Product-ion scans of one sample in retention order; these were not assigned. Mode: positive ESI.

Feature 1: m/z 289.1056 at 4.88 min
+++, >50% at m/z 102.0890; 109.0974; 165.0869; 201.1095; 210.1420; 219.1448; 222.1156; 246.1401; 273.1675; 274.1727.

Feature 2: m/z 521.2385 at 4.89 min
+++, >50% at m/z 521.2350.
+, <15% at m/z 273.1677; 279.2005; 287.1812; 305.2175; 489.2820; 498.4933; 501.3182; 519.2785; 519.3251.

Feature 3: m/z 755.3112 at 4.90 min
+++, >50% at m/z 755.3073.
++, 15-50% at m/z 129.0678.
+, <15% at m/z 117.0666; 143.0834; 155.0841; 155.1088; 183.1093; 195.1142; 253.1560; 415.2122.

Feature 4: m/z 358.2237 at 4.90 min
+++, >50% at m/z 163.0738.
++, 15-50% at m/z 105.0321.
+, <15% at m/z 141.0888; 161.1159; 164.0776; 201.1153; 205.1173; 260.1454; 303.1937; 341.1924.

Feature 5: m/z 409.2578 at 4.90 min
+++, >50% at m/z 105.0327; 407.2053.
++, 15-50% at m/z 115.0426; 217.0808; 223.1304; 229.0490; 251.0467; 281.0577; 288.1767; 355.2241.

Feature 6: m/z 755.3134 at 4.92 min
+++, >50% at m/z 755.3110.
+, <15% at m/z 105.0680; 121.0647; 129.0656; 131.0884; 143.0850; 144.0903; 189.0853; 254.1614; 594.0626.

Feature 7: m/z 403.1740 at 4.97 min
+++, >50% at m/z 403.1705.
++, 15-50% at m/z 201.1104.
+, <15% at m/z 105.0331; 129.0511; 147.0608; 163.0770; 183.1001; 329.1585; 387.2000; 401.2156.

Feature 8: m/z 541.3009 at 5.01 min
+++, >50% at m/z 541.2947.
+, <15% at m/z 143.1087; 201.1151; 209.1201; 303.1190; 489.3345; 503.3681; 509.3764; 523.3705; 539.3455.

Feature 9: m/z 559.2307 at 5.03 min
+++, >50% at m/z 559.2282.
+, <15% at m/z 123.0834; 175.0024; 186.1171; 201.1144; 261.1106; 262.1084; 365.1305; 495.2626; 523.3574.

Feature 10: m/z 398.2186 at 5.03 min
+++, >50% at m/z 177.0902.
++, 15-50% at m/z 105.0301; 178.0928; 363.1801.
+, <15% at m/z 129.0520; 174.0411; 197.0854; 257.0842; 259.1482; 379.2328.

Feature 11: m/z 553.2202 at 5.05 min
+++, >50% at m/z 553.2151.
++, 15-50% at m/z 105.0333.
+, <15% at m/z 111.0423; 125.0987; 177.0884; 273.1671; 503.3480; 537.2400; 551.3146; 551.3640.

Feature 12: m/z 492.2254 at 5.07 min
+++, >50% at m/z 149.0585.
++, 15-50% at m/z 105.0300; 117.0907; 134.0985; 193.0841; 341.0994; 489.2470.
+, <15% at m/z 207.1782; 251.1623; 331.1407.

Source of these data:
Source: Homo sapiens
MS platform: maXis
Preparation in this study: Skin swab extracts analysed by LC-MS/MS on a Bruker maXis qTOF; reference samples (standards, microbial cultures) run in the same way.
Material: skin swab
Title: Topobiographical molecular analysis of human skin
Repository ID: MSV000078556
